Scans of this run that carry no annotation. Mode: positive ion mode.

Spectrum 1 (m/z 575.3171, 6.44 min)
TOP [above 50% of base peak]:
89.0573 / 133.0860 / 187.0930 / 189.1106 / 189.1598 / 219.1367 / 243.1377 / 263.1228 / 319.2498 / 417.2753 / 495.4009 / 557.3209 / 573.3105 / 573.3848

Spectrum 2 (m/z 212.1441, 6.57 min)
TOP [above 50% of base peak]:
212.1457
HIGH [20-50%]:
93.0655 / 125.0958 / 195.1172
MID [5-20%]:
197.1133

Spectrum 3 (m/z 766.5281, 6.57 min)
TOP [above 50% of base peak]:
766.5311
HIGH [20-50%]:
133.0858 / 291.2294 / 763.4597
MID [5-20%]:
121.0622 / 177.1119 / 203.1086 / 207.1372 / 247.2185 / 255.1769 / 273.2207 / 277.1648 / 385.1988 / 396.1810

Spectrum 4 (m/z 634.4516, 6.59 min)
TOP [above 50% of base peak]:
634.4528
HIGH [20-50%]:
133.0868 / 247.2071 / 291.2317 / 617.4258
MID [5-20%]:
161.0990 / 165.0873 / 166.9752 / 209.1147 / 289.1768 / 293.1762 / 321.2456 / 339.2418 / 417.2673

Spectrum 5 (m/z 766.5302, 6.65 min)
TOP [above 50% of base peak]:
766.5326
HIGH [20-50%]:
87.0464 / 117.0581 / 133.0998 / 140.0724 / 155.0730 / 227.1752 / 293.0672 / 345.1882 / 433.3703 / 563.3375 / 654.9786 / 694.4404 / 711.3847

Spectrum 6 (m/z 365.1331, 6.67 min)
TOP [above 50% of base peak]:
365.1371
HIGH [20-50%]:
157.1021 / 158.1078 / 194.9921 / 198.9230 / 229.0487 / 241.2165 / 243.1748 / 245.0819 / 259.1745 / 275.2022 / 279.1573 / 347.2187 / 349.3110

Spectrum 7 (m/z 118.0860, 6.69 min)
TOP [above 50% of base peak]:
118.0854
MID [5-20%]:
93.0846

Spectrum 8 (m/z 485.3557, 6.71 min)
TOP [above 50% of base peak]:
133.0858 / 384.7311 / 476.8448 / 477.3438
HIGH [20-50%]:
178.1159 / 183.1171 / 221.1353 / 276.1627 / 331.2160 / 336.2640 / 384.2422 / 392.7491 / 477.8513 / 478.3355

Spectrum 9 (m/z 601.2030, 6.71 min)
TOP [above 50% of base peak]:
601.2065
HIGH [20-50%]:
126.0938 / 133.0875 / 137.1272 / 149.1302 / 164.0773 / 177.1159 / 193.1560 / 219.1513 / 233.0750 / 239.1707 / 381.0920 / 385.1673 / 483.2987

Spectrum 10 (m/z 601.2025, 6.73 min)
TOP [above 50% of base peak]:
601.2061
HIGH [20-50%]:
105.0337 / 111.0817 / 123.0805 / 133.0905 / 151.0615 / 163.0755 / 233.0788 / 339.9448 / 381.0944 / 384.2314 / 483.3729 / 563.3842 / 583.4407

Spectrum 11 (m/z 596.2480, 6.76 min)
TOP [above 50% of base peak]:
109.0628 / 124.0839 / 149.0631 / 163.0765 / 193.0882 / 222.1188 / 236.1428 / 342.1585 / 392.2139 / 579.2493
HIGH [20-50%]:
145.0940 / 329.2291 / 341.1040 / 341.1664

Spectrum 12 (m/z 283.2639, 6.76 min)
TOP [above 50% of base peak]:
114.1320 / 115.0748 / 139.1127 / 149.1302 / 166.9416 / 185.1456 / 195.1753 / 219.9052 / 248.2445 / 271.1182
HIGH [20-50%]:
266.2532

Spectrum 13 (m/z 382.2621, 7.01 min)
TOP [above 50% of base peak]:
239.2377 / 240.2402 / 363.3126 / 364.3153 / 382.2661
HIGH [20-50%]:
109.1036 / 139.1530 / 144.0341 / 144.0659 / 256.2596 / 289.2037 / 291.2221 / 324.3348 / 366.2380

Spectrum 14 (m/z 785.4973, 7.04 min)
TOP [above 50% of base peak]:
387.2164
HIGH [20-50%]:
148.9896
MID [5-20%]:
167.0081 / 383.2694 / 388.2248 / 388.2639 / 409.1966 / 421.1936 / 422.2127 / 454.8689 / 529.1828 / 751.4365 / 756.7078 / 767.3967

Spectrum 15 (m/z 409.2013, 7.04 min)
TOP [above 50% of base peak]:
409.2002
MID [5-20%]:
149.0551 / 187.1529 / 209.0989 / 265.1875 / 275.1695 / 291.1850 / 299.0979 / 348.3275 / 351.2498 / 361.2489 / 365.0410 / 393.3491 / 407.2735

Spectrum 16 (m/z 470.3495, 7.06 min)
TOP [above 50% of base peak]:
85.0995 / 133.0849 / 177.1106 / 362.2278 / 370.7322 / 461.8351
HIGH [20-50%]:
171.1053 / 217.1432 / 229.1241 / 295.7039 / 331.2200 / 362.7283 / 409.1990 / 450.0736

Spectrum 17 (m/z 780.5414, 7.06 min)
TOP [above 50% of base peak]:
382.2625
MID [5-20%]:
144.0326 / 148.9888 / 163.1112 / 239.2428 / 243.1223 / 308.9644 / 381.2943 / 383.2708 / 384.2519 / 385.2737 / 387.2215 / 409.1943 / 515.1962

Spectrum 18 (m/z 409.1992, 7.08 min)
TOP [above 50% of base peak]:
409.2054
HIGH [20-50%]:
89.0572 / 135.1164 / 239.2415 / 327.1981 / 373.2754 / 392.1905 / 407.3574
MID [5-20%]:
209.0987 / 240.2387 / 256.9837 / 293.1999 / 336.2313 / 407.2611

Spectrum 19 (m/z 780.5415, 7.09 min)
TOP [above 50% of base peak]:
382.2619 / 383.2626
HIGH [20-50%]:
125.0958 / 137.1366 / 148.9822 / 274.1908 / 325.1982 / 387.2265 / 409.1993 / 425.3379 / 454.3429 / 463.3148 / 592.3849 / 744.5834

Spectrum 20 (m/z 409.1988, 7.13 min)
TOP [above 50% of base peak]:
409.1992
HIGH [20-50%]:
81.0745 / 133.1043 / 281.1604 / 284.2622 / 286.1994 / 323.0080
MID [5-20%]:
80.9528 / 170.9648 / 242.9207 / 367.1936 / 391.2777 / 391.3643 / 403.2832

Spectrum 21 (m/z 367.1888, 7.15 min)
TOP [above 50% of base peak]:
367.1901
HIGH [20-50%]:
95.0842 / 136.0771 / 141.0944 / 141.9647 / 142.9342 / 144.9337 / 149.1036 / 168.1511 / 199.1671 / 212.1222 / 311.1500 / 365.1336
MID [5-20%]:
299.9819

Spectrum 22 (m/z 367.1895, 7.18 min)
TOP [above 50% of base peak]:
367.1898
HIGH [20-50%]:
142.9378 / 324.3219 / 365.1244
MID [5-20%]:
220.9296 / 245.0727 / 307.2769 / 344.1585 / 352.4092 / 365.2991

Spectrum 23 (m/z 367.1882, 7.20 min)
TOP [above 50% of base peak]:
111.1154 / 142.9471 / 143.9399 / 158.9665 / 223.1306 / 244.9483 / 262.2562 / 340.1579 / 351.1902 / 365.1411 / 365.2163 / 367.1888
HIGH [20-50%]:
133.0975 / 308.1558

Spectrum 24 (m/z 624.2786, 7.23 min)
TOP [above 50% of base peak]:
163.0763
HIGH [20-50%]:
105.0318 / 164.0799 / 202.9812 / 207.0658 / 221.1185 / 223.1395 / 305.7493 / 341.1082 / 427.3907 / 546.4026 / 592.3710 / 621.4446 / 622.0237

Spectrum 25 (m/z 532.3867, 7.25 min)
TOP [above 50% of base peak]:
532.3938
HIGH [20-50%]:
95.0843 / 108.1452 / 121.1017 / 125.1003 / 261.1179 / 279.2240 / 281.1707 / 325.7796 / 347.0524 / 373.2259 / 419.2775 / 452.3852 / 499.3692

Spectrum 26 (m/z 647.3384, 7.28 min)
TOP [above 50% of base peak]:
645.4387 / 647.3384
HIGH [20-50%]:
140.0644 / 163.0731 / 186.1181 / 245.1536 / 265.1452 / 276.9397 / 337.8810 / 444.3770 / 447.2732 / 500.3066 / 547.3536 / 567.4357

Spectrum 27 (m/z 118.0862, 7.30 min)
TOP [above 50% of base peak]:
118.0872
HIGH [20-50%]:
77.5235

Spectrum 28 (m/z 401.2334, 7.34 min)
TOP [above 50% of base peak]:
399.3076 / 401.2318
HIGH [20-50%]:
114.0982 / 121.1060 / 127.0792 / 173.1501 / 259.1043 / 262.2336 / 289.2344 / 300.1508 / 311.2884 / 340.2606 / 383.3206 / 384.3255

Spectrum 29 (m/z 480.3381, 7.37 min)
TOP [above 50% of base peak]:
89.0611 / 134.0895 / 265.1648 / 362.2236 / 371.7333 / 373.2129 / 469.3498
HIGH [20-50%]:
133.0874 / 221.1387 / 222.2169 / 243.1535 / 254.1522 / 285.2856 / 471.7097

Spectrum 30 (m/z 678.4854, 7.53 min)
TOP [above 50% of base peak]:
678.4896
HIGH [20-50%]:
89.0591 / 140.0677 / 198.9763 / 221.1393 / 242.8494 / 269.1677 / 305.2589 / 332.1501 / 345.2360 / 376.2771 / 527.3912 / 658.4271 / 676.6187

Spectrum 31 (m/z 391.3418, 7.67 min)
TOP [above 50% of base peak]:
133.0863 / 195.1217
HIGH [20-50%]:
83.0826 / 89.0610 / 149.0234 / 216.0984 / 251.0589 / 251.0935 / 285.2819 / 321.8370 / 356.2595 / 359.2148 / 372.1623 / 389.3413

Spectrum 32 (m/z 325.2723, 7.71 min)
TOP [above 50% of base peak]:
325.2693
MID [5-20%]:
157.1146 / 245.1536 / 285.2821 / 309.2769
LOW [below 5%]:
160.0863 / 248.0537

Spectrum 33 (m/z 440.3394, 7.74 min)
TOP [above 50% of base peak]:
85.1024 / 89.0592 / 133.0887 / 177.1131 / 243.1562
HIGH [20-50%]:
199.1306 / 266.0880 / 298.1667 / 306.8901 / 307.2141 / 318.1974 / 318.2214 / 318.7043 / 422.8488

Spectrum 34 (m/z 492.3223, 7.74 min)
TOP [above 50% of base peak]:
204.1439 / 252.0553 / 258.1546 / 307.1076 / 378.8188 / 419.2326 / 451.3901 / 475.2830 / 476.3157
HIGH [20-50%]:
313.2751 / 320.8857 / 353.2867 / 394.2640 / 490.3474

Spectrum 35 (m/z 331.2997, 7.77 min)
TOP [above 50% of base peak]:
141.1368 / 149.0602 / 331.2996
HIGH [20-50%]:
95.0861 / 125.0735 / 128.1131 / 251.2826 / 256.2162 / 296.2885 / 296.8362 / 297.2713 / 313.2680
MID [5-20%]:
313.3032

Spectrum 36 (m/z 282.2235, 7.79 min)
TOP [above 50% of base peak]:
282.2224
HIGH [20-50%]:
215.2314 / 215.7654
MID [5-20%]:
134.0969 / 135.1164 / 148.9312 / 149.0210 / 150.0250 / 170.1003 / 210.1377 / 211.1296 / 237.1337 / 242.1343 / 275.2715

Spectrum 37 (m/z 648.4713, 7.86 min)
TOP [above 50% of base peak]:
648.4729
HIGH [20-50%]:
158.9713 / 255.1989 / 527.4595
MID [5-20%]:
87.0426 / 134.0877 / 141.0730 / 195.1031 / 223.0412 / 427.2564 / 450.3430 / 645.1554 / 645.4512 / 646.4564

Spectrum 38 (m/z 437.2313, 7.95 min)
TOP [above 50% of base peak]:
437.2310
MID [5-20%]:
117.0947 / 133.0861 / 191.1391 / 195.1255 / 219.2162 / 329.2367 / 369.0895 / 377.1572 / 382.3210 / 389.1731 / 390.8259 / 419.3124 / 419.3694

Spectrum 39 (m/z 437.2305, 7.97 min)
TOP [above 50% of base peak]:
437.2306
HIGH [20-50%]:
152.9588 / 397.2265 / 415.1545
MID [5-20%]:
97.0992 / 132.9921 / 133.0930 / 150.9885 / 155.1870 / 163.9756 / 231.1326 / 248.0601 / 313.1523 / 422.3303

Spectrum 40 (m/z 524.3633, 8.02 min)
TOP [above 50% of base peak]:
524.3654
HIGH [20-50%]:
125.0959 / 209.0825 / 211.0935 / 479.4003 / 521.3449 / 522.3477
MID [5-20%]:
133.0838 / 267.1201 / 309.1932 / 329.3667 / 362.2775 / 384.7427 / 455.1489

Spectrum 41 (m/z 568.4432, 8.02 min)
TOP [above 50% of base peak]:
134.0971 / 523.4218 / 568.4387
HIGH [20-50%]:
140.0880 / 170.1991 / 177.1174 / 200.7978 / 221.1425 / 266.2537 / 283.2579 / 293.2002 / 327.2632 / 381.1831 / 395.2245

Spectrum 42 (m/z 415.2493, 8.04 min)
TOP [above 50% of base peak]:
148.9898 / 415.2532
HIGH [20-50%]:
97.0679 / 146.0320 / 166.9983 / 215.1267 / 235.2062 / 274.8069 / 277.1153 / 282.2049 / 399.3132 / 400.3189 / 412.2957 / 413.2650

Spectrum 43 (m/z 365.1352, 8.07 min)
TOP [above 50% of base peak]:
365.1369
HIGH [20-50%]:
131.0687 / 170.9624 / 243.0944 / 249.1258 / 252.8931 / 320.8574 / 329.3125 / 347.3153 / 348.3126
MID [5-20%]:
325.7795 / 325.8153 / 363.2618
LOW [below 5%]:
249.2011

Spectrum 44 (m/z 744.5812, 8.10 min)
TOP [above 50% of base peak]:
744.5831
HIGH [20-50%]:
89.0618
MID [5-20%]:
97.1050 / 113.1340 / 115.1114 / 117.0946 / 133.0873 / 135.1033 / 177.1083 / 195.1199 / 227.1303 / 421.2113 / 727.5585 / 728.5543

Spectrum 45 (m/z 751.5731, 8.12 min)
TOP [above 50% of base peak]:
749.5353
HIGH [20-50%]:
83.0899 / 179.1017 / 203.1085 / 231.1989 / 307.7475
MID [5-20%]:
115.1133 / 117.0925 / 269.7258 / 311.2027 / 418.3155 / 453.5002 / 601.1896 / 617.4513

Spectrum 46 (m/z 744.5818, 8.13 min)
TOP [above 50% of base peak]:
744.5792
HIGH [20-50%]:
133.0862
MID [5-20%]:
113.1340 / 128.9584 / 173.1507 / 177.1151 / 221.1362 / 225.2586 / 251.1882 / 272.1931 / 277.1879 / 715.9836 / 727.5473 / 728.5620

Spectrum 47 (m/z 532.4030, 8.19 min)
TOP [above 50% of base peak]:
191.1859 / 203.1484 / 395.3366 / 455.3536 / 456.3567 / 515.3694 / 532.4075
HIGH [20-50%]:
162.1277 / 203.1811 / 245.1949 / 284.1554 / 365.6530 / 381.8900 / 530.4229

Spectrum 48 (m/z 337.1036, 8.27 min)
TOP [above 50% of base peak]:
319.2903 / 337.1023
HIGH [20-50%]:
107.0708 / 175.9814 / 235.2397 / 252.9146 / 320.2523 / 335.1788
MID [5-20%]:
184.8862
LOW [below 5%]:
75.0407

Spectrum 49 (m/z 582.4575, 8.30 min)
TOP [above 50% of base peak]:
177.1120 / 582.4603
HIGH [20-50%]:
117.0990 / 155.1770 / 225.1424 / 240.2450 / 255.2627 / 285.2721 / 315.2876 / 381.2994 / 565.4724 / 566.4510 / 566.4621 / 579.4417

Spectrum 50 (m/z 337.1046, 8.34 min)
TOP [above 50% of base peak]:
291.2563 / 319.2819 / 337.1064
HIGH [20-50%]:
184.9133 / 200.9499 / 268.1285 / 269.8468 / 271.0171 / 276.9697 / 277.2046 / 297.8512
MID [5-20%]:
203.0661
LOW [below 5%]:
86.0717

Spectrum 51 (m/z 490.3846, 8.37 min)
TOP [above 50% of base peak]:
81.0352 / 115.1134 / 173.1510 / 185.1405 / 203.1597 / 214.1535 / 226.9567 / 273.1847 / 421.3422 / 488.1406 / 488.3504
HIGH [20-50%]:
137.0971 / 234.1799 / 349.2520

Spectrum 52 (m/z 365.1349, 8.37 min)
TOP [above 50% of base peak]:
365.1375
HIGH [20-50%]:
87.0390 / 149.0212 / 149.1304 / 151.0422 / 179.0938 / 199.1701 / 226.9567 / 228.8775 / 261.2560 / 272.8792 / 356.0837
MID [5-20%]:
252.8765

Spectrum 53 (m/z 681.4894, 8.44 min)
TOP [above 50% of base peak]:
681.4915
HIGH [20-50%]:
116.0859 / 124.0775 / 135.1143 / 156.0923 / 175.1335 / 283.1710 / 291.2191 / 373.2337 / 385.3807 / 391.1839 / 587.9138 / 625.4206 / 672.9956

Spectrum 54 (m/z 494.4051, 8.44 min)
TOP [above 50% of base peak]:
115.1113 / 117.0539 / 153.0056 / 178.1162 / 193.0845 / 239.1455 / 248.8060 / 333.2893 / 450.3903 / 451.4160 / 457.3953 / 477.4099 / 477.4655 / 494.4085

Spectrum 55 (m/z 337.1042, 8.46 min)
TOP [above 50% of base peak]:
130.9732 / 151.0987 / 238.1514 / 258.2507 / 267.0977 / 319.2872
HIGH [20-50%]:
248.1353

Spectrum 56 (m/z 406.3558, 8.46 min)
TOP [above 50% of base peak]:
151.0974 / 172.1175 / 172.1497 / 179.0925 / 279.2007 / 335.2881 / 389.3301 / 392.3562
HIGH [20-50%]:
116.0516 / 247.2405 / 249.1760 / 337.1180 / 351.1976 / 368.1850

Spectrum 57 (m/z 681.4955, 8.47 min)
TOP [above 50% of base peak]:
679.4744 / 681.4971
HIGH [20-50%]:
90.0619 / 165.1640 / 167.1268 / 183.1012 / 191.1116 / 209.1535 / 213.2211 / 254.2475 / 273.2175 / 373.2642 / 405.2941 / 651.6914

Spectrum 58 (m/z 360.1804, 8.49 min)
TOP [above 50% of base peak]:
105.0354 / 163.0790 / 201.0710
HIGH [20-50%]:
95.0842 / 111.9804 / 132.9875 / 135.0980 / 157.0523 / 164.0829 / 183.0151 / 194.0551 / 226.9476 / 285.1244 / 331.1512

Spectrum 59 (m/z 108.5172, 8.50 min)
TOP [above 50% of base peak]:
97.0111 / 99.5137 / 100.5107 / 108.5168
MID [5-20%]:
83.9073

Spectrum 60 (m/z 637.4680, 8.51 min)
TOP [above 50% of base peak]:
177.1131 / 226.9596 / 274.1778 / 295.1946 / 474.3687 / 504.6738 / 629.4702 / 632.7596 / 635.4489
HIGH [20-50%]:
134.0809 / 309.3084 / 355.2737 / 392.9273 / 574.3992

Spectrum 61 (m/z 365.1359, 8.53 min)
TOP [above 50% of base peak]:
365.1377
HIGH [20-50%]:
151.1032 / 158.9915 / 173.1134 / 184.8946 / 226.9506 / 227.9490 / 242.8465 / 248.8559 / 296.0971 / 346.2935 / 363.2996
MID [5-20%]:
325.8870 / 362.9738

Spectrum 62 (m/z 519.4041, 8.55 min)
TOP [above 50% of base peak]:
115.1119 / 173.1530
HIGH [20-50%]:
117.0886 / 185.1324 / 231.1958 / 233.1787 / 243.1787 / 289.2332 / 291.2136 / 299.7446 / 330.2424 / 348.2904 / 422.3384 / 510.9074

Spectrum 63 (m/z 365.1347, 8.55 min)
TOP [above 50% of base peak]:
365.1385
HIGH [20-50%]:
99.1175 / 151.0960 / 163.1493 / 172.1132 / 195.1311 / 252.8768 / 255.1008 / 326.9107 / 363.2770
MID [5-20%]:
227.0675 / 252.0429

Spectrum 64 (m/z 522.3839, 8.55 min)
TOP [above 50% of base peak]:
115.1126 / 214.1559
HIGH [20-50%]:
81.0334 / 117.0926 / 173.1541 / 175.1373 / 185.1336 / 199.1729 / 227.2053 / 231.1955 / 256.1624 / 359.2605 / 367.0454 / 522.3816

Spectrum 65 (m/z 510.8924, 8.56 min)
TOP [above 50% of base peak]:
173.1571
HIGH [20-50%]:
107.9675 / 115.1150 / 116.1116 / 117.0892 / 124.0796 / 175.1334 / 233.1809 / 250.1969 / 293.2205 / 365.0676 / 416.3096 / 467.3591 / 469.3768

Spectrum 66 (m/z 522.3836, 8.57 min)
TOP [above 50% of base peak]:
115.1092 / 117.0953 / 173.1542 / 175.1346 / 214.1570 / 216.9203 / 269.7227 / 290.7307 / 301.7234 / 522.3901
HIGH [20-50%]:
99.0403 / 185.1385 / 241.1951 / 517.0298

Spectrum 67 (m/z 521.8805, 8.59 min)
TOP [above 50% of base peak]:
76.0741 / 89.0592 / 114.8490 / 115.1093 / 173.1557 / 201.1613 / 214.1598 / 231.2037 / 243.1730 / 269.7130 / 381.3262 / 480.3901 / 510.8827 / 519.3719

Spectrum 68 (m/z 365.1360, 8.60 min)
TOP [above 50% of base peak]:
365.1392
HIGH [20-50%]:
80.9457 / 109.0713 / 184.8899 / 252.8831 / 296.8674 / 298.8642 / 348.2793
MID [5-20%]:
224.2128 / 250.8577 / 260.8930 / 363.3149

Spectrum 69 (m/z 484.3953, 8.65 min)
TOP [above 50% of base peak]:
193.1287 / 211.1347 / 221.1396 / 252.8801 / 341.2112
HIGH [20-50%]:
99.0443 / 101.0646 / 107.0914 / 113.0580 / 129.0533 / 140.0622 / 163.1113 / 218.0495 / 243.1534

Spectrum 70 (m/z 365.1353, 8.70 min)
TOP [above 50% of base peak]:
126.0559 / 320.8750 / 365.1354
HIGH [20-50%]:
82.9413 / 115.0791 / 161.0788 / 184.8808 / 213.0033 / 241.0776 / 252.8703 / 336.1840
MID [5-20%]:
309.7770 / 347.3262

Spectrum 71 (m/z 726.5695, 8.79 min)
TOP [above 50% of base peak]:
87.0446 / 117.0905 / 140.0668 / 171.1382 / 271.2167 / 307.1864 / 307.2665 / 320.7612 / 337.1011 / 380.7212 / 452.3538 / 724.9858 / 726.5642 / 726.5780

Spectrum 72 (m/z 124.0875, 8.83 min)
TOP [above 50% of base peak]:
124.0877
HIGH [20-50%]:
124.0410
MID [5-20%]:
123.0940

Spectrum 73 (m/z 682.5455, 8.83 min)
TOP [above 50% of base peak]:
171.1357 / 682.5444
HIGH [20-50%]:
201.0486 / 228.1352 / 255.2375 / 327.0779 / 663.4611 / 664.4775 / 679.4647 / 680.4827
MID [5-20%]:
85.0182 / 117.0947 / 172.1445 / 234.1800

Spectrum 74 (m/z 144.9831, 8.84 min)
TOP [above 50% of base peak]:
103.9632 / 121.9663 / 131.9648 / 144.9812
HIGH [20-50%]:
121.9871 / 123.9601 / 135.9682

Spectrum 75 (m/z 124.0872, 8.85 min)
TOP [above 50% of base peak]:
124.0879
MID [5-20%]:
108.0543

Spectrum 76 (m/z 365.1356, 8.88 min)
TOP [above 50% of base peak]:
365.1379
HIGH [20-50%]:
82.9395 / 90.9773 / 107.0728 / 151.0959 / 162.9030 / 184.8873 / 216.9264 / 226.9566 / 240.9974 / 247.1497 / 319.2804 / 337.9030
MID [5-20%]:
282.2047

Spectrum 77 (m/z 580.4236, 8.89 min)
TOP [above 50% of base peak]:
115.1105 / 124.0773 / 173.1537 / 174.1572 / 175.1648 / 231.1998 / 234.1889 / 269.7291 / 272.1957 / 293.1761 / 302.2310 / 329.2665 / 349.8130 / 568.9274

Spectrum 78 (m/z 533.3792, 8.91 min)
TOP [above 50% of base peak]:
533.3761
HIGH [20-50%]:
90.9792 / 446.7228
MID [5-20%]:
101.0705 / 127.1453 / 226.9483 / 236.8768 / 257.1943 / 311.2940 / 363.0799 / 375.2062 / 418.7996 / 451.3861 / 498.4632

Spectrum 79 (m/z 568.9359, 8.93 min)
TOP [above 50% of base peak]:
101.0948 / 115.1123 / 231.1932 / 265.2686 / 552.5016
HIGH [20-50%]:
81.0334 / 140.0740 / 173.1565 / 203.1598 / 233.1754 / 243.1814 / 264.2665 / 500.8900 / 534.4843

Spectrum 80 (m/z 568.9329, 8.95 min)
TOP [above 50% of base peak]:
115.1120 / 553.4961
HIGH [20-50%]:
145.0822 / 157.1271 / 183.1012 / 211.1535 / 214.1655 / 231.1957 / 232.1794 / 233.1761 / 243.1719 / 264.2637 / 534.4916 / 552.5001

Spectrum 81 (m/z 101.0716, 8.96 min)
TOP [above 50% of base peak]:
101.0702
HIGH [20-50%]:
98.0063

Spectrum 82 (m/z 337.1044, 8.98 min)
TOP [above 50% of base peak]:
337.1024
HIGH [20-50%]:
132.9874 / 150.0592 / 170.1497 / 172.0062 / 177.1913 / 277.8768 / 291.2629 / 319.2747 / 335.2225
MID [5-20%]:
291.1239
LOW [below 5%]:
179.1336

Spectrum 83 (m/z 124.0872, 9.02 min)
TOP [above 50% of base peak]:
124.0864
MID [5-20%]:
123.0926 / 124.0353 / 124.1195

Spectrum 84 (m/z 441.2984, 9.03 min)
TOP [above 50% of base peak]:
90.9774 / 107.9675 / 139.0710 / 145.1038 / 147.0668 / 161.0183 / 184.8857 / 222.0154 / 228.8925 / 274.9091 / 315.1536 / 327.8279 / 389.7067 / 416.4070

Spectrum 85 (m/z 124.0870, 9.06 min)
TOP [above 50% of base peak]:
124.0884
LOW [below 5%]:
93.5474

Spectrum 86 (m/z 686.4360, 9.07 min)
TOP [above 50% of base peak]:
686.4412
HIGH [20-50%]:
149.0963 / 171.1052 / 173.1500 / 241.8869 / 270.2451 / 294.1333 / 314.7476 / 327.7629 / 471.7525 / 517.4272 / 548.4238 / 552.8320 / 651.5539

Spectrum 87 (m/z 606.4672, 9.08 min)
TOP [above 50% of base peak]:
115.1110 / 173.1526 / 231.1968 / 269.7201
HIGH [20-50%]:
117.0957 / 124.0264 / 173.1213 / 185.1323 / 214.1639 / 243.1736 / 291.2142 / 357.2849 / 405.3239 / 603.8931

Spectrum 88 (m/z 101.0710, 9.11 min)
TOP [above 50% of base peak]:
101.0698
LOW [below 5%]:
75.6308

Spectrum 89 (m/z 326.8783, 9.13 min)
TOP [above 50% of base peak]:
158.9664
HIGH [20-50%]:
90.9792 / 153.0915 / 163.9068 / 234.8952 / 250.8764 / 256.8595 / 257.1846 / 258.1355 / 258.8834 / 282.8529 / 287.9003 / 293.2067 / 325.2879

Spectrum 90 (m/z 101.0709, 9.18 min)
TOP [above 50% of base peak]:
101.0701
HIGH [20-50%]:
86.7405

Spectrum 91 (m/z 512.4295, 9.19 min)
TOP [above 50% of base peak]:
211.1318 / 510.3937
HIGH [20-50%]:
133.1042 / 140.0619 / 142.9398 / 167.1111 / 190.9053 / 193.1199 / 226.9534 / 310.8378 / 347.7744 / 374.8746 / 392.2139 / 495.2942

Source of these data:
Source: Homo sapiens
Instrument: maXis
Study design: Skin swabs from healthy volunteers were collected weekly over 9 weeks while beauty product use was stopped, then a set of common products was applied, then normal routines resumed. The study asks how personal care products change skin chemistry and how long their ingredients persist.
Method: C18 positive ESI, maXis Q-TOF
Treatment: personal products resumed
Time: week 9
Material: skin swab, Foot
Clinical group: healthy
Study: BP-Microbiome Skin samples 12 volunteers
